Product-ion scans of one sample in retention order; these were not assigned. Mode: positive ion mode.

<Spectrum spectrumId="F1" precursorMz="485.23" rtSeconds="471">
<mz_array>148.9976 177.0802 213.1540 227.0808 253.1296 255.1324 256.1483 281.0988 291.1778 295.1280 299.0862 335.1672 359.2820 397.2479 427.2419 441.3374 466.4568 467.2492</mz_array>
<intensity_array>7.28 9.52 21.96 26.03 14.47 100.00 9.29 18.54 70.65 34.72 7.75 16.21 29.59 8.49 17.77 7.37 7.78 10.96</intensity_array>
</Spectrum>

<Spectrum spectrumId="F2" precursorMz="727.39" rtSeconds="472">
<mz_array>221.1117 547.3987 561.3633 579.4855 621.4526 635.3993 637.4426 638.4079 639.4194 709.4341 710.4263</mz_array>
<intensity_array>5.88 10.35 5.34 9.23 5.63 100.00 9.52 36.57 26.61 18.21 6.48</intensity_array>
</Spectrum>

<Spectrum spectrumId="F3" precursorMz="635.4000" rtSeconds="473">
<mz_array>221.1427 223.1320 277.2553 279.2042 285.2842 301.3363 307.1528 313.1777 323.2249 339.2805 361.2671 413.4340 451.5519 455.4243 469.3517 487.2751 529.4184 547.4323</mz_array>
<intensity_array>13.04 7.43 9.57 15.11 6.73 17.87 8.51 9.31 8.85 12.60 8.29 6.71 8.04 6.99 23.52 17.97 24.30 100.00</intensity_array>
</Spectrum>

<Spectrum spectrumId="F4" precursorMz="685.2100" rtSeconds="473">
<mz_array>341.0037 371.2853 389.2109 413.1661 429.1022 430.2055 441.1865 453.3591 481.3354 511.3984 561.3246 579.4338 593.4092 597.4136 615.5904 649.4200 666.7415 667.4916</mz_array>
<intensity_array>16.26 9.44 12.05 17.02 38.16 10.27 35.40 16.69 24.04 10.00 12.31 52.39 16.80 100.00 18.54 13.32 12.60 70.36</intensity_array>
</Spectrum>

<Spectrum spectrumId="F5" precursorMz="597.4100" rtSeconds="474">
<mz_array>167.0713 197.2107 233.2276 291.1614 296.9713 315.3816 363.1699 389.3405 417.4336 423.4117 427.3705 431.2054 442.6639 487.5529 523.2213 541.4703 551.9370 579.3755</mz_array>
<intensity_array>8.03 6.73 9.24 12.02 8.94 19.38 8.71 7.15 11.88 8.78 23.05 8.26 6.82 9.09 7.83 11.05 12.29 100.00</intensity_array>
</Spectrum>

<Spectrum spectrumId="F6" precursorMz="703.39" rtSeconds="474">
<mz_array>371.3008 372.2872 389.3374 409.2772 427.2533 445.3323 459.3209 505.4771 523.3818 545.3907 561.4198 579.3539 597.4058 611.3482 615.5192 647.4188 667.4728 685.3889</mz_array>
<intensity_array>24.06 18.03 12.73 9.45 13.29 8.32 9.93 12.63 7.52 12.22 7.47 38.62 74.07 29.00 38.06 13.04 35.21 100.00</intensity_array>
</Spectrum>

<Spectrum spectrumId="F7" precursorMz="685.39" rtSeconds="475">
<mz_array>238.9422 287.2018 297.1429 353.4227 371.3489 377.2728 427.4574 439.4773 477.4495 505.3497 527.1599 579.5435 593.5184 597.4890 615.5172 649.1243 667.4850 673.3300</mz_array>
<intensity_array>5.18 5.34 5.47 8.51 9.11 6.70 6.18 9.17 5.06 21.36 10.50 27.93 13.01 100.00 6.11 6.51 84.67 6.46</intensity_array>
</Spectrum>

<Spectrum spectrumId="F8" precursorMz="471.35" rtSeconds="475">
<mz_array>191.0371 227.1380 228.1282 267.0889 268.0555 413.2008 414.2872 439.2959 453.1797</mz_array>
<intensity_array>5.21 100.00 8.86 63.72 6.68 18.37 4.91 12.43 10.31</intensity_array>
</Spectrum>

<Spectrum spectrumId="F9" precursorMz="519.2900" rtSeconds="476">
<mz_array>198.1584 247.0422 265.1734 275.0797 276.1073 295.1942 313.1786 314.1531 321.2450 345.3062 460.5610 461.2269 462.2751 463.3112 476.3645 477.5843 501.1597 503.4846</mz_array>
<intensity_array>9.38 51.22 7.33 47.24 9.31 28.42 74.56 10.29 23.28 7.53 8.35 100.00 93.99 23.68 7.91 6.87 10.13 7.26</intensity_array>
</Spectrum>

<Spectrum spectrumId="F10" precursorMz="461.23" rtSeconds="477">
<mz_array>247.0744 255.0827 265.2251 275.1975 305.1544 313.2131 314.2603 403.3240 405.2464 432.2481 447.3897</mz_array>
<intensity_array>8.85 13.49 15.86 4.78 25.29 100.00 21.04 5.74 35.33 10.13 20.17</intensity_array>
</Spectrum>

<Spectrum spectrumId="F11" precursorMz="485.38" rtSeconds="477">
<mz_array>177.0082 213.1295 227.1419 253.0437 255.0788 256.1574 281.1111 291.2231 295.1440 296.2047 299.0247 335.2362 359.1518 397.1630 427.2193 428.2140 441.3459 467.2341</mz_array>
<intensity_array>7.42 23.55 22.63 20.09 100.00 10.91 14.70 59.62 48.49 5.31 5.15 9.88 16.14 6.88 43.02 8.42 10.78 16.42</intensity_array>
</Spectrum>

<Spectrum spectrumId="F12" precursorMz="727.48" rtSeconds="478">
<mz_array>221.1714 371.3680 547.3638 561.4006 579.4220 621.4608 635.3759 636.3425 637.4792 638.4365 639.4078 708.8842 709.5027 710.5129</mz_array>
<intensity_array>6.53 4.37 10.46 9.39 8.30 7.17 100.00 7.73 6.06 27.66 21.58 5.55 15.31 7.28</intensity_array>
</Spectrum>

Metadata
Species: Pelagomonas sp.
Mass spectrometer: LTQ XL
Preparation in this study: Total lipid extracts of phytoplankton cultures analysed by LC-MS on an LTQ XL in positive ion mode.
Strain: CCMP1756
Method: LTQ XL, positive mode
Medium: iron-free medium
Extract: total lipid extract
Title: Eukaryotic marine phytoplankton cultures total lipid extracts positive mode
Keywords: intact polar lipids, eukaryotic marine phytoplankton, phytoplankton cultures, lipids
Accession: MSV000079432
